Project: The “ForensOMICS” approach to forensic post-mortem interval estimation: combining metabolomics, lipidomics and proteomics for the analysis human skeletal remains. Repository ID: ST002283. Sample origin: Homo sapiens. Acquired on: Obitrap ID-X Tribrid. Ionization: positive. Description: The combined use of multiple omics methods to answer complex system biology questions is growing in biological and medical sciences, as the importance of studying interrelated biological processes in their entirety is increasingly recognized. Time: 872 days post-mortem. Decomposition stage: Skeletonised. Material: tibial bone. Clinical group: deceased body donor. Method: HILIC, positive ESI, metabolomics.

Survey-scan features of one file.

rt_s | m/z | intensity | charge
236 | 181.097 | 5.7e4 | -
236 | 152.070 | 5.4e4 | -
237 | 269.197 | 3.8e5 | 1
237 | 222.084 | 3.2e5 | 1
237 | 172.108 | 6.7e4 | -
237 | 344.193 | 6.1e4 | -
237 | 378.177 | 5.9e4 | -
238 | 115.050 | 2.3e5 | -
238 | 133.060 | 9.9e4 | -
238 | 298.139 | 6.7e4 | -
238 | 144.080 | 3.5e5 | 1
238 | 131.063 | 3.3e5 | -
238 | 366.175 | 2.0e5 | 1
238 | 327.166 | 1.5e5 | -
238 | 159.076 | 1.5e5 | -
238 | 348.264 | 1.2e5 | -
238 | 230.175 | 8.9e4 | -
238 | 302.232 | 7.8e4 | -
238 | 418.206 | 6.4e4 | -
238 | 436.216 | 6.2e4 | -
238 | 320.121 | 5.8e4 | -
239 | 173.460 | 1.1e5 | -
239 | 228.134 | 7.2e4 | -
239 | 458.261 | 6.4e4 | -
240 | 198.123 | 1.1e5 | -
241 | 274.201 | 6.2e5 | 1
241 | 201.159 | 2.6e5 | 1
241 | 836.086 | 2.6e5 | 1
241 | 621.392 | 2.0e5 | -
241 | 814.575 | 1.9e5 | -
241 | 368.241 | 1.6e5 | -
241 | 433.284 | 1.4e5 | -
241 | 555.353 | 1.4e5 | -
241 | 266.111 | 1.3e5 | -
241 | 749.038 | 1.2e5 | -
241 | 858.601 | 1.1e5 | -
241 | 539.049 | 1.0e5 | -
241 | 388.269 | 9.9e4 | -
241 | 421.169 | 9.2e4 | -
241 | 771.050 | 9.0e4 | -
241 | 554.392 | 9.0e4 | -
241 | 285.180 | 8.4e4 | -
241 | 197.128 | 8.4e4 | -
241 | 607.763 | 8.3e4 | -
241 | 556.441 | 8.2e4 | -
241 | 226.118 | 7.9e4 | -
241 | 514.389 | 7.7e4 | -
241 | 327.381 | 7.6e4 | -
241 | 841.522 | 7.5e4 | -
241 | 713.009 | 7.1e4 | -
241 | 445.288 | 7.0e4 | -
241 | 287.175 | 7.0e4 | -
241 | 844.585 | 6.8e4 | -
241 | 444.245 | 6.7e4 | -
241 | 287.123 | 5.8e4 | -
241 | 242.113 | 5.7e4 | -
241 | 628.383 | 5.5e4 | -
241 | 436.399 | 5.5e4 | -
241 | 789.612 | 5.4e4 | -
241 | 113.107 | 1.1e5 | -
242 | 167.073 | 4.1e5 | -
242 | 225.123 | 8.9e4 | -
244 | 482.261 | 6.5e4 | -
244 | 637.114 | 5.6e4 | -
245 | 399.187 | 9.9e4 | -
246 | 203.139 | 3.3e5 | 1
246 | 158.024 | 1.5e5 | -
246 | 161.105 | 3.1e5 | -
246 | 114.055 | 1.4e5 | -
246 | 153.063 | 1.1e5 | -
246 | 161.114 | 7.8e4 | -
246 | 257.186 | 7.0e4 | -
246 | 160.680 | 6.4e4 | -
246 | 159.537 | 5.5e4 | -
247 | 101.059 | 4.5e5 | -
247 | 128.082 | 1.5e5 | -
247 | 342.202 | 5.6e4 | -
248 | 582.371 | 5.6e4 | -
248 | 241.154 | 1.1e5 | -
248 | 180.088 | 6.4e4 | -
249 | 173.458 | 6.7e4 | -
249 | 182.092 | 7.1e4 | -
250 | 270.144 | 2.2e5 | 1
250 | 258.206 | 1.1e5 | -
251 | 292.127 | 1.2e5 | -
251 | 300.155 | 8.3e4 | -
251 | 514.287 | 8.1e4 | -
251 | 242.117 | 5.5e4 | -
252 | 188.164 | 3.3e5 | 1
252 | 140.082 | 2.2e5 | -
252 | 196.097 | 1.0e5 | -
252 | 386.254 | 8.2e4 | -
252 | 133.032 | 7.0e4 | -
253 | 195.087 | 1.1e5 | -
253 | 201.123 | 1.3e5 | -
254 | 197.128 | 1.4e5 | -
254 | 211.009 | 5.7e4 | -
255 | 196.069 | 2.9e5 | 1
255 | 173.461 | 2.0e5 | -
255 | 187.144 | 1.9e5 | -
